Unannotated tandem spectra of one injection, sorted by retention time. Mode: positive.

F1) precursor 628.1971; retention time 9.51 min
429.0862  92 | 373.0820  83 | 372.0985  84 | 371.1009  281 | 360.0282  90 | 359.0273  298 | 357.0679  252 | 356.0681  345 | 355.0689  999 | 300.0618  140 | 299.0593  542 | 297.0778  77 | 286.0112  124 | 285.0079  400 | 281.0504  103 | 225.0421  218 | 224.0625  108 | 223.0618  564

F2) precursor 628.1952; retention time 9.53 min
429.0859  94 | 372.1040  101 | 371.1007  204 | 359.0290  222 | 357.0666  202 | 356.0693  480 | 355.0692  999 | 300.0581  136 | 299.0611  636 | 297.0804  80 | 286.0071  117 | 285.0069  351 | 281.0512  137 | 266.9960  112 | 225.0406  295 | 224.0625  126 | 223.0625  545 | 91.0569  111

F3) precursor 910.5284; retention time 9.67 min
910.5225  520 | 908.5156  96 | 605.5507  49 | 324.9994  41 | 307.9825  75 | 306.9800  217 | 305.9785  999 | 303.9866  55 | 283.0206  138 | 184.0708  67

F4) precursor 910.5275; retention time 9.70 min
910.5245  456 | 908.5201  74 | 307.9800  55 | 306.9807  156 | 305.9790  999 | 283.0200  129 | 184.0738  88

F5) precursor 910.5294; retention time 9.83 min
910.5233  594 | 908.5173  72 | 307.9775  51 | 306.9790  155 | 305.9785  999 | 303.9868  70 | 283.0174  74 | 184.0713  73

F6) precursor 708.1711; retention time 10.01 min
708.1703  999 | 599.5032  33 | 577.5248  30 | 373.0976  44 | 362.0335  50 | 361.0248  49 | 359.0239  32 | 358.0668  57 | 357.0691  123 | 356.0717  58 | 355.0685  61 | 301.0649  35 | 300.0712  52 | 299.0612  30 | 225.0608  25 | 224.0568  38 | 223.0622  39 | 167.0526  29

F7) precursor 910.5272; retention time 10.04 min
910.5243  482 | 908.5206  73 | 307.9798  50 | 306.9802  169 | 305.9801  999 | 303.9852  74 | 283.0198  58 | 184.0726  40

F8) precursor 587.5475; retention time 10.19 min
587.5488  999 | 558.0176  23

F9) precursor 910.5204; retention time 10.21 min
910.5243  450 | 908.5114  61 | 307.9825  50 | 306.9827  96 | 305.9787  999 | 303.9813  48 | 184.0713  115

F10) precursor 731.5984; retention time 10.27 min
603.5372  105 | 339.2852  112 | 337.2731  176 | 185.0750  72 | 184.0718  999

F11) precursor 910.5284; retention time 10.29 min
910.5234  419 | 908.4991  55 | 306.9805  171 | 305.9793  999 | 303.9849  64 | 283.0201  48 | 184.0739  83

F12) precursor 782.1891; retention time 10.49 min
782.1876  208 | 184.0715  999 | 146.9784  52

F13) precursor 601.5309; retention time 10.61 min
601.5287  999 | 599.4873  46

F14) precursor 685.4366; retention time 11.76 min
685.4363  999 | 685.3290  12

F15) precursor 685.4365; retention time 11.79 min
685.4367  999

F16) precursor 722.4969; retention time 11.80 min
686.4398  246 | 685.4358  999 | 664.4602  55 | 663.4553  104 | 608.3943  64 | 607.3894  121 | 552.3326  53 | 551.3287  130 | 495.2668  96

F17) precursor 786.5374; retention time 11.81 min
664.4570  56 | 663.4545  114 | 608.3973  63 | 607.3903  127 | 552.3342  49 | 551.3270  142 | 495.2605  67 | 184.0725  500 | 125.0812  365 | 124.0860  999 | 123.0902  103

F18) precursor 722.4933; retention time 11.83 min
686.4430  258 | 685.4371  999 | 664.4630  41 | 663.4598  69 | 608.3975  65 | 607.3930  96 | 551.3334  112 | 495.2665  126

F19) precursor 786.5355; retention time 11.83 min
663.4524  52 | 607.3962  66 | 551.3346  42 | 185.0731  80 | 184.0724  999 | 125.0813  202 | 124.0856  462 | 123.0908  64

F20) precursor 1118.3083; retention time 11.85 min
1118.3047  999 | 310.2787  53 | 309.2781  184

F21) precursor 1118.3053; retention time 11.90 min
1118.3068  999 | 1115.8210  34 | 310.2862  79 | 309.2774  183

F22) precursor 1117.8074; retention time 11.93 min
1117.8043  999 | 1115.8474  47 | 1115.3252  48 | 309.2751  229

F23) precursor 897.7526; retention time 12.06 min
897.7531  999 | 895.7402  83 | 626.5125  16 | 625.5169  33 | 617.4980  10 | 616.4988  36 | 615.4924  75 | 613.4870  15 | 604.5385  15 | 603.5338  24 | 594.5136  8 | 593.5178  24 | 576.5033  7 | 296.2199  7 | 295.2237  44 | 293.2088  16 | 265.2482  12 | 237.2162  6

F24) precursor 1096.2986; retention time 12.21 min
1096.2928  999 | 309.2781  167

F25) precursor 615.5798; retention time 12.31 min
615.5802  999 | 615.4340  18

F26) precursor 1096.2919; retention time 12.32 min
1096.2937  999 | 310.2830  32 | 309.2780  127

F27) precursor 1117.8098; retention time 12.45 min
1117.8013  999 | 1115.8232  31 | 1115.3086  29 | 309.2768  114

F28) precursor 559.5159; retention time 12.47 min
559.5161  999 | 559.3884  60

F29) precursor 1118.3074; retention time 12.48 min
1118.3044  999 | 309.2773  112

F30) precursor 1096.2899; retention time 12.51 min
1096.2924  999 | 309.2775  112

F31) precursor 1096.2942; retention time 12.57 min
1096.2936  999 | 310.2823  45 | 309.2767  90

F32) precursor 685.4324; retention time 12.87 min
685.4383  999 | 115.9630  51

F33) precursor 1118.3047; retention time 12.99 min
1118.3074  999 | 1115.8280  25 | 310.2836  31 | 309.2785  162 | 265.2495  22

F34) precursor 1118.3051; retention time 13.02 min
1118.3058  999 | 1115.8175  27 | 310.2818  26 | 309.2813  123 | 265.2492  32

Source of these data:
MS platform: maXis
Run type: blank
Method: C18 reverse phase UHPLC, maXis Impact HD, ESI positive, LC-MS/MS
Title: GFOP - Food - Italy - Italy plate1
MassIVE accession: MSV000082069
